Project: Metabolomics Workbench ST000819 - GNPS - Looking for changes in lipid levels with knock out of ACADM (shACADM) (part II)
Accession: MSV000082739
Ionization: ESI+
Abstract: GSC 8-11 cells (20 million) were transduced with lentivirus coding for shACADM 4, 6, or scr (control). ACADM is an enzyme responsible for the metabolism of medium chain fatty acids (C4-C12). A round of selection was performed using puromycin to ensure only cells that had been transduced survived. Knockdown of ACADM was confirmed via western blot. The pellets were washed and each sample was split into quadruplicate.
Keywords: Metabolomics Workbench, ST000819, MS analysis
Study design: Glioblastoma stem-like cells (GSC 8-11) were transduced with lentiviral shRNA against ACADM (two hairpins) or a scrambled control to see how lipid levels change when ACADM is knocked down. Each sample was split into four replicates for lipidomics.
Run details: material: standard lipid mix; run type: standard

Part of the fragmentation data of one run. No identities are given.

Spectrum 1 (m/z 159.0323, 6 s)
[98.9768:100],
[97.0662:29],
[141.0899:28],
[54.9903:20],
[71.9554:9],
[159.0357:7],
[81.0716:7],
[95.0886:5],
[71.0563:4],
[67.0612:4]

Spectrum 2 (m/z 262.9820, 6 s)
[262.9814:100],
[203.0754:51],
[101.0097:46],
[104.9929:39],
[203.1091:37],
[132.1371:33],
[143.0540:30],
[143.0189:28],
[203.0268:20],
[181.0854:19]

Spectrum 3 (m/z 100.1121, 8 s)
[100.1099:100],
[55.0557:81],
[83.0837:74],
[58.0684:7],
[58.0306:5],
[59.0627:2],
[53.0398:2],
[59.0722:2]

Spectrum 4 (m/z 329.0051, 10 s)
[98.9847:100],
[252.9983:62],
[174.9915:61],
[176.9873:35],
[312.1858:18],
[88.1148:18],
[250.9990:16],
[311.1965:14],
[312.2281:13],
[59.0626:11]

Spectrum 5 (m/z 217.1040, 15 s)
[98.9721:100],
[158.0060:76],
[59.0614:53],
[157.0111:39],
[200.1193:24],
[200.0846:22],
[175.9774:18],
[155.0632:16],
[182.0747:12],
[115.9563:10]

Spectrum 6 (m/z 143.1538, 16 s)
[59.0613:100],
[101.1039:94],
[84.0788:40],
[102.0879:28],
[60.0443:10],
[125.0545:5],
[125.1025:5]

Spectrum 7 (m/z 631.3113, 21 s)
[217.0983:100],
[433.1920:83],
[173.0741:58],
[155.0640:53],
[389.1674:41],
[622.7764:33],
[477.2168:28],
[605.2587:24],
[345.1414:24],
[613.7728:23]

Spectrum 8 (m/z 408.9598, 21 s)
[244.9453:100],
[268.9882:78],
[186.9881:56],
[104.9883:27],
[80.9459:11],
[162.9451:4],
[163.0278:4],
[327.0340:4],
[245.0977:2],
[326.9515:2]

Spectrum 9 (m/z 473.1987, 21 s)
[473.1995:100],
[361.0640:2],
[268.9974:1],
[363.0602:1],
[112.1003:1]

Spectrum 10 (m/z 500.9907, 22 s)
[500.9891:100],
[268.9973:100],
[418.9885:54],
[186.9946:53],
[254.9806:36],
[433.0044:26],
[104.9923:13],
[350.9984:10],
[336.9846:8],
[172.9790:8]

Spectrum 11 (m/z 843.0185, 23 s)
[843.0176:100],
[515.0018:28],
[679.0082:18],
[268.9993:15],
[760.9915:15],
[605.2921:10],
[432.9958:9],
[434.1993:9],
[743.8948:8],
[515.0259:8]

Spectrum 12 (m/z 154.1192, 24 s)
[154.1155:100],
[136.0697:34],
[125.0762:10],
[137.1012:5],
[111.0627:5],
[126.0848:3],
[112.0745:3],
[137.0557:1]

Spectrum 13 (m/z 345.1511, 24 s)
[262.9810:100],
[345.1511:88],
[104.9925:25],
[328.0836:4],
[180.9792:4],
[328.2046:2]

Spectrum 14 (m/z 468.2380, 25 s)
[433.2034:100],
[468.2411:97],
[283.1726:93],
[217.1068:73],
[451.2150:67],
[173.0818:35],
[155.0711:28],
[451.3574:26],
[323.1645:20],
[261.1295:16]

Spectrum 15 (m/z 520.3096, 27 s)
[520.3112:100],
[88.1137:38],
[503.3039:2],
[134.0712:2],
[132.1433:1],
[503.2570:1],
[88.0817:1],
[134.1152:1],
[116.1084:1]

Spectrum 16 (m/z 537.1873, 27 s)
[455.1877:100],
[281.0527:5],
[282.9447:4],
[394.9169:3],
[427.0004:3],
[282.0477:2]

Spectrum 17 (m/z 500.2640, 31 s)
[387.1813:100],
[500.2663:62],
[105.0709:19],
[483.3523:12],
[267.1245:12],
[121.0641:11],
[440.1048:5],
[114.0915:5],
[281.1036:3],
[175.1305:3]

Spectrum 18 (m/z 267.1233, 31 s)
[121.0663:100],
[267.1214:100],
[249.1936:31],
[184.1792:29],
[129.0571:29],
[93.0725:26],
[98.9848:25],
[211.1039:24],
[69.0354:22],
[147.0659:17]

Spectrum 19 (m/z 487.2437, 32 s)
[101.1089:100],
[100.1131:66],
[388.1837:17],
[101.0711:11],
[387.1819:9],
[83.0884:4],
[59.0640:4],
[105.0667:4],
[485.7076:4],
[88.1140:3]

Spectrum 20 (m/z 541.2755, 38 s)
[541.2747:100],
[127.0737:70],
[415.2271:3],
[420.9422:3],
[415.2029:2],
[410.1489:2],
[524.2286:2],
[481.0892:2],
[409.1625:2]

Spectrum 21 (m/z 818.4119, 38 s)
[415.2110:100],
[432.2372:58],
[818.4107:39],
[387.1805:27],
[404.2058:16],
[119.0857:10],
[281.1385:4],
[135.0805:3],
[267.1208:2]

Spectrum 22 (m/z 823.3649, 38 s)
[437.1927:100],
[823.3648:44],
[409.1603:27]

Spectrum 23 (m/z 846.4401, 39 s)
[415.2106:100],
[432.2367:57],
[846.4356:41],
[119.0858:9],
[281.1374:5],
[135.0811:2]

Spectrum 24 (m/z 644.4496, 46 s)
[230.2485:100],
[459.2779:18],
[133.0872:3]

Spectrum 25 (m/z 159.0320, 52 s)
[98.9764:100],
[141.0918:49],
[97.0661:29],
[54.9911:17],
[55.0216:5],
[67.0567:5],
[95.0881:5],
[113.0596:4],
[71.9559:4],
[71.0493:4]

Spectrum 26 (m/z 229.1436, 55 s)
[229.1440:100],
[187.1484:84],
[127.9550:83],
[187.1090:52],
[95.9636:48],
[169.0788:35],
[59.0642:34],
[170.9696:28],
[211.1197:27],
[193.0839:26]

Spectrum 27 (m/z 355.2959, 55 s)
[355.2929:100],
[59.0640:45],
[313.2301:32],
[199.0733:19],
[88.1143:6],
[190.9053:6],
[69.0436:6]

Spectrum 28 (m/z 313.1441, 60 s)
[149.0227:100],
[91.0556:73],
[313.1430:65],
[205.0869:34],
[296.2321:15],
[271.9402:9],
[239.0697:8],
[295.2305:6],
[59.0632:4],
[278.2157:4]

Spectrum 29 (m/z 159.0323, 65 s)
[98.9760:100],
[141.0907:41],
[97.0655:28],
[54.9890:16],
[71.9520:7],
[81.0715:7],
[159.0331:6],
[142.0840:5],
[123.0811:5],
[129.0777:4]

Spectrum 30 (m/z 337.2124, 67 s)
[337.2102:100],
[59.0630:92],
[279.0928:45],
[216.9511:11],
[201.0452:8],
[214.9546:6],
[279.1841:6],
[167.1442:4],
[236.1259:3],
[319.3014:3]

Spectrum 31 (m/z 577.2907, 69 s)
[577.2875:100],
[59.0639:10],
[560.3823:3],
[456.9466:2],
[517.2715:1],
[472.9212:1]

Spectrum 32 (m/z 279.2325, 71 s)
[149.0228:100],
[98.9760:13],
[158.9952:11],
[205.0853:11],
[201.0455:10],
[159.0320:7],
[219.0535:4],
[121.0283:4],
[57.0732:3]

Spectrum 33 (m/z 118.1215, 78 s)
[86.0974:100],
[118.1227:94],
[58.0681:31],
[72.0828:17],
[101.1199:9],
[59.0761:7],
[100.1121:7],
[74.0630:4],
[59.0588:3]

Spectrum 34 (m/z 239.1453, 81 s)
[163.0743:100],
[105.0347:34],
[197.0896:18],
[133.0959:15],
[127.0477:12],
[155.0775:10],
[59.0504:10],
[222.1399:10],
[221.1489:10],
[98.9767:9]

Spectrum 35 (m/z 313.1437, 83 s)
[149.0226:100],
[91.0544:83],
[313.1455:52],
[205.0852:33],
[296.2298:27],
[295.2386:10],
[253.0950:10],
[296.1829:9],
[212.0947:9],
[59.0619:7]

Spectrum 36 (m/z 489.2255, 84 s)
[489.2249:100],
[105.0707:31],
[472.3384:28],
[429.2558:26],
[369.0384:12],
[119.0494:10],
[428.9810:10],
[429.1359:10],
[369.0058:6]

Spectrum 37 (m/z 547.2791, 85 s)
[547.2802:100],
[530.3701:17],
[59.0636:13],
[404.2386:4],
[530.2511:3],
[119.0831:2],
[177.1135:2],
[165.0834:1],
[292.2377:1],
[147.0831:1]

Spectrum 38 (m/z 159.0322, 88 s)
[98.9767:100],
[97.0652:41],
[141.0897:40],
[54.9890:8],
[99.9805:5],
[99.0428:4],
[55.0240:4],
[71.9533:4],
[81.0696:3],
[97.0887:3]

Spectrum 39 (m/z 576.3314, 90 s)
[576.3287:100],
[88.1132:27],
[496.4269:3],
[300.2861:2],
[559.3954:2],
[515.3574:2],
[525.0032:1],
[74.0984:1],
[133.0823:1],
[249.1107:1]

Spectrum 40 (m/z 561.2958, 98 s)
[561.2965:100],
[59.0626:11],
[544.3696:3],
[501.1063:2],
[438.9217:1],
[440.9807:1],
[544.4102:1],
[503.2424:1],
[456.9362:1]

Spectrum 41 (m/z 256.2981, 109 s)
[256.2992:100],
[239.1422:18],
[163.0749:14],
[154.9759:7],
[105.0339:5],
[144.1749:4],
[113.9511:3],
[89.0611:2],
[127.0889:2],
[133.0855:2]

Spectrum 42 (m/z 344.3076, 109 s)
[344.3074:100],
[327.0772:29],
[268.3004:12],
[327.0078:7],
[327.2007:5],
[98.9849:3],
[58.0684:3],
[174.9928:2],
[251.0010:2],
[215.0261:2]

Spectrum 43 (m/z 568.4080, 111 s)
[510.3547:100],
[184.0731:15],
[568.4080:14],
[492.3449:8],
[104.1077:3]

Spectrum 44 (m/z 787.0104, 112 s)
[532.3370:100],
[787.0098:30],
[473.2626:19],
[104.1071:2]

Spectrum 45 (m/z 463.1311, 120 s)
[281.0506:100],
[223.0636:64],
[371.1009:58],
[297.0823:50],
[355.0682:32],
[430.0847:29],
[342.0126:16],
[341.0222:15],
[207.0274:14],
[446.1254:13]

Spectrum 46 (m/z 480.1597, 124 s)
[281.0502:100],
[223.0629:79],
[463.1294:55],
[297.0814:54],
[371.1008:42],
[207.0317:34],
[355.0694:32],
[480.1557:20],
[445.1201:17],
[149.0445:11]

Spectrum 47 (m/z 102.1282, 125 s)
[102.1291:100],
[60.0481:74],
[60.0844:19],
[58.0693:11],
[74.0989:7],
[72.0830:2],
[57.0738:1]

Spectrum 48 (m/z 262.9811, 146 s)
[262.9800:100],
[143.0549:97],
[132.1367:85],
[104.9941:44],
[143.0168:44],
[203.0758:38],
[101.0092:35],
[203.1149:33],
[83.0001:26],
[86.0976:23]

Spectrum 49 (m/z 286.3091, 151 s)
[286.3107:100],
[269.2117:15],
[251.2011:10],
[268.2987:5],
[58.0676:5],
[233.1912:2],
[59.0637:1],
[215.1783:1],
[141.1268:1],
[223.2050:1]

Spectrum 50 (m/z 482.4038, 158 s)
[482.4062:100],
[283.1745:36],
[465.3795:17],
[89.0626:6],
[133.0881:6],
[177.1104:5],
[447.3794:4],
[297.1497:4],
[441.2946:4],
[357.0594:3]

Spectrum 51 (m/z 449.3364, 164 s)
[449.3390:100],
[59.0633:49],
[366.1644:8],
[431.3706:6],
[326.9685:4],
[407.2477:3],
[389.0602:3],
[291.1951:2],
[88.1130:2],
[387.0955:2]

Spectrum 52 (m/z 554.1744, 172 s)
[371.1011:100],
[355.0700:67],
[554.1755:30],
[223.0634:26],
[281.0500:21],
[266.9986:16],
[537.1499:10],
[207.0317:8],
[297.0819:5],
[519.1401:5]

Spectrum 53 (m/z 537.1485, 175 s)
[371.0991:100],
[355.0719:75],
[281.0524:25],
[266.9990:24],
[223.0611:22],
[282.0499:22],
[520.1428:18],
[504.1043:12],
[474.8340:9],
[297.0888:7]

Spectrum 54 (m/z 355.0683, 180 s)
[355.0681:100],
[266.9982:31],
[59.0649:8],
[73.0494:7],
[199.0778:6],
[250.9718:6],
[268.9771:5],
[88.1136:3],
[190.9084:3],
[232.9563:3]

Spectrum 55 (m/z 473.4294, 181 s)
[473.4293:100],
[88.1132:95],
[413.2638:4],
[88.0772:3],
[353.1956:3],
[356.3519:3]

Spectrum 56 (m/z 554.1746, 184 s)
[371.1002:100],
[355.0691:65],
[554.1742:34],
[223.0630:24],
[281.0508:20],
[266.9988:15],
[537.1474:11],
[207.0321:8],
[519.1368:6],
[297.0813:6]

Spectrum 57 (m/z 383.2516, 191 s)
[383.2540:100],
[309.2096:48],
[323.2220:20],
[325.2840:14],
[59.0644:8],
[322.9851:6],
[338.9975:5],
[327.2158:5],
[165.0983:4],
[81.0750:3]

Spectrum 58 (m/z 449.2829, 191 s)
[367.2811:100],
[449.2836:54],
[59.0635:26],
[389.2632:23],
[104.9930:10],
[315.2258:5]

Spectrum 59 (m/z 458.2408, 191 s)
[458.2435:100],
[324.1867:43],
[327.2887:22],
[440.2328:19],
[398.2225:13],
[206.0004:11],
[169.9748:5],
[88.1140:4],
[132.1386:4],
[145.9753:4]

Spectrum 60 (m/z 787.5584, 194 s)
[787.5591:100],
[443.2647:82],
[727.5373:30],
[309.2081:15],
[383.2475:6],
[653.5017:6],
[635.4946:5],
[401.2542:4]

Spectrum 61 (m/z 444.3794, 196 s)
[444.3778:100],
[59.0634:42],
[185.1201:4],
[323.9961:4],
[315.1823:3],
[427.3163:3],
[88.1165:2],
[309.2118:2],
[132.1399:2],
[427.3575:1]

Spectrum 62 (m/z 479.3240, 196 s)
[479.3238:100],
[88.1133:93],
[59.0648:27],
[89.1176:16],
[88.0793:5],
[372.0939:2]

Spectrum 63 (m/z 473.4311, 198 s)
[413.2657:100],
[473.4309:91],
[88.1130:75],
[414.2687:14],
[293.1805:8],
[415.2671:6],
[59.0635:6],
[189.0114:5],
[295.1916:4],
[456.2406:4]

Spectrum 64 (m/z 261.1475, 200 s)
[98.9766:100],
[159.9982:34],
[99.9799:31],
[140.0028:27],
[160.0363:21],
[141.0053:20],
[159.0322:19],
[158.9928:18],
[244.1199:15],
[244.1446:14]

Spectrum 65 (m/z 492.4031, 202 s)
[102.1287:100],
[492.4042:61],
[475.2978:61],
[363.1704:43],
[419.2350:32],
[307.1069:15],
[251.0467:9],
[391.2882:4],
[411.0853:3],
[101.1093:2]

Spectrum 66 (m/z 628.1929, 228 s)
[371.1010:100],
[355.0695:86],
[628.1938:69],
[445.1189:30],
[223.0630:25],
[281.0500:18],
[341.0176:17],
[266.9986:17],
[429.0879:16],
[593.1564:8]

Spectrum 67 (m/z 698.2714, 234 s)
[698.2657:100],
[88.1122:34],
[295.1081:10],
[88.0804:4],
[661.9996:4],
[637.9816:3],
[207.0255:3],
[681.2360:3],
[281.0432:1],
[221.0821:1]

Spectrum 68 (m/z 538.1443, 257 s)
[223.0629:100],
[281.0497:83],
[521.1182:46],
[538.1445:42],
[207.0317:38],
[299.0609:17],
[297.0819:10],
[503.1053:9],
[225.0419:3],
[415.0362:2]

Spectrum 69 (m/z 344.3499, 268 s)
[344.3495:100],
[327.0779:74],
[327.2019:13],
[327.0069:12],
[98.9845:5],
[250.9980:5],
[174.9912:5],
[88.1136:4],
[215.0291:3],
[251.0517:3]

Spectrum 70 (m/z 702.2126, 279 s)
[702.2117:100],
[371.1008:57],
[355.0695:56],
[429.0881:42],
[445.1194:41],
[341.0170:25],
[281.0505:16],
[667.1754:14],
[223.0627:13],
[297.0817:10]

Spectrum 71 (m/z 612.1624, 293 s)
[612.1651:100],
[355.0695:89],
[281.0507:86],
[297.0833:39],
[371.1013:38],
[595.1392:23],
[223.0633:21],
[299.0621:11],
[266.9984:11],
[207.0318:9]

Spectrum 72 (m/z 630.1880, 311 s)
[630.1895:100],
[371.1006:77],
[355.0695:56],
[223.0636:21],
[281.0514:17],
[266.9989:10],
[207.0307:6],
[445.1258:6],
[297.0823:6],
[341.0210:5]

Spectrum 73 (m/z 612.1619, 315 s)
[612.1624:100],
[355.0692:97],
[281.0506:95],
[297.0818:68],
[223.0628:30],
[595.1357:28],
[207.0320:12],
[299.0611:11],
[373.0807:9],
[371.1006:7]

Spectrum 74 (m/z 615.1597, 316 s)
[615.1597:100],
[358.0670:26],
[283.0491:26],
[598.1340:25],
[357.0682:24],
[282.0501:23],
[299.0800:21],
[356.0698:20],
[281.0498:18],
[284.0485:16]

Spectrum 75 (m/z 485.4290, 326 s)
[485.4330:100],
[59.0635:32],
[467.4703:13],
[425.3415:8],
[132.1411:7],
[266.2682:7],
[267.2721:6],
[425.0836:4],
[467.4253:4],
[468.3100:3]

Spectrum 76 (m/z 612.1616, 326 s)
[612.1608:100],
[355.0681:70],
[281.0501:57],
[297.0815:33],
[595.1349:31],
[223.0632:21],
[371.0992:17],
[207.0322:9],
[299.0616:7],
[266.9978:6]

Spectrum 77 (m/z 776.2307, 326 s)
[776.2296:100],
[371.1011:81],
[355.0699:65],
[445.1204:48],
[429.0886:43],
[741.1938:34],
[281.0511:34],
[503.1072:32],
[341.0181:26],
[297.0824:14]

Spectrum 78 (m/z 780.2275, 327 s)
[780.2281:100],
[373.0992:15],
[745.1913:14],
[357.0682:12],
[447.1179:8],
[431.0862:7],
[372.1017:6],
[356.0704:6],
[375.0965:6],
[374.0998:6]

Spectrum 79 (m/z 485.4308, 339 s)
[485.4312:100],
[59.0632:29],
[227.1938:3],
[88.1110:2],
[425.3050:2],
[468.2842:1],
[408.2923:1],
[222.9099:1],
[132.1429:1],
[327.2986:1]

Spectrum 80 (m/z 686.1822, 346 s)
[686.1845:100],
[355.0704:49],
[371.1009:46],
[281.0504:10],
[429.0911:9],
[266.9997:7],
[341.0169:7],
[223.0646:5],
[445.1176:4],
[297.0825:4]

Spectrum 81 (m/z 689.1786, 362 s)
[689.1775:100],
[357.0669:20],
[356.0696:18],
[358.0673:17],
[373.0984:15],
[374.0981:15],
[372.1007:15],
[355.0683:11],
[371.0998:8],
[282.0511:6]

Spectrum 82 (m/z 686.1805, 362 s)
[686.1824:100],
[355.0704:66],
[371.1020:40],
[281.0510:23],
[429.0875:16],
[223.0614:14],
[297.0822:12],
[267.0002:5],
[373.0813:5],
[341.0165:4]

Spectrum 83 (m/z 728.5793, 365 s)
[717.5885:100],
[680.4964:35],
[184.0727:28],
[728.5761:24],
[556.5050:19],
[718.5953:3]

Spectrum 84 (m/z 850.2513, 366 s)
[850.2474:100],
[355.0693:57],
[371.1010:48],
[445.1199:30],
[815.2116:26],
[429.0882:24],
[341.0173:15],
[281.0508:15],
[503.1071:10],
[297.0817:6]

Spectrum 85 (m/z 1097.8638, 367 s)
[739.5696:100],
[1097.8571:77],
[680.4960:15],
[556.5016:4],
[740.5747:2]

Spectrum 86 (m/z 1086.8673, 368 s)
[717.5854:100],
[739.5685:60],
[1086.8701:59],
[680.4932:10],
[184.0724:10],
[740.5658:5],
[556.5010:3]

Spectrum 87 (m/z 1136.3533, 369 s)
[1136.3455:100],
[739.5695:69],
[740.5757:28],
[680.4957:13],
[556.5008:6],
[1105.8389:4],
[1106.3318:4],
[756.5475:3],
[1127.3092:3],
[717.5853:3]

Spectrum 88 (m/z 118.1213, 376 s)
[86.0987:100],
[118.1232:96],
[58.0692:24],
[72.0831:17],
[101.1216:10],
[74.0617:6],
[100.1147:5],
[59.0733:4],
[83.0480:3]

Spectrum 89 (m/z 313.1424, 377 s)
[149.0229:100],
[91.0556:70],
[313.1429:61],
[205.0840:37],
[296.2336:20],
[59.0637:9],
[278.2161:8],
[239.0718:6],
[296.1847:5],
[296.1150:5]

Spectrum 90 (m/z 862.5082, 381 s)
[802.4865:100],
[715.4586:50],
[532.2341:26],
[862.5184:11],
[445.2015:9]

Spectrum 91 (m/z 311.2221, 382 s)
[311.2260:100],
[294.2051:98],
[221.1188:40],
[293.2086:32],
[294.1712:19],
[195.1800:15],
[210.1221:12],
[277.1769:10],
[255.1369:10],
[85.0312:9]

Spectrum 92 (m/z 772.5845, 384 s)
[583.5480:100],
[581.5385:66],
[582.5431:30],
[772.5815:30],
[580.5364:14],
[755.5699:9],
[755.5431:6],
[579.5307:5]

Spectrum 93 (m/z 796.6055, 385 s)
[579.5342:100],
[796.6031:99],
[327.2911:4]

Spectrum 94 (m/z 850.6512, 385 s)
[850.6526:100],
[790.4975:89],
[579.5355:18],
[789.4928:7],
[100.1126:3]

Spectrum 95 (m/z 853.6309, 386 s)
[853.6399:100],
[793.4908:30],
[579.5369:18],
[795.5127:17],
[580.5328:7],
[103.0876:6],
[790.4974:5],
[752.5581:3],
[776.5309:3],
[809.6068:3]

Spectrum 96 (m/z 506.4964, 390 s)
[506.4933:100],
[236.2366:58],
[88.1138:19],
[254.2444:8],
[488.4856:6],
[224.2360:5],
[116.1408:4],
[471.2230:3],
[251.0932:2],
[488.4695:2]

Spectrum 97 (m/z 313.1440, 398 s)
[149.0218:100],
[91.0562:72],
[313.1430:56],
[296.2287:31],
[205.0857:22],
[295.2267:5],
[239.0708:5],
[278.2221:4],
[239.0577:4],
[59.0643:4]

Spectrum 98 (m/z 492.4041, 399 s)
[102.1284:100],
[492.4055:77],
[475.3001:46],
[419.2343:24],
[363.1705:23],
[251.0443:11],
[149.0219:10],
[369.0185:10],
[307.1077:9],
[391.2777:8]

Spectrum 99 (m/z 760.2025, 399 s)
[760.1997:100],
[371.1004:52],
[355.0697:42],
[445.1206:21],
[429.0880:17],
[341.0167:11],
[281.0508:7],
[266.9976:6],
[223.0623:5],
[297.0802:2]

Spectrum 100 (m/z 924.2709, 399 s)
[924.2661:100],
[371.1014:47],
[355.0694:42],
[429.0887:39],
[445.1191:31],
[889.2308:28],
[341.0176:14],
[281.0506:11],
[503.1076:7],
[519.1380:7]
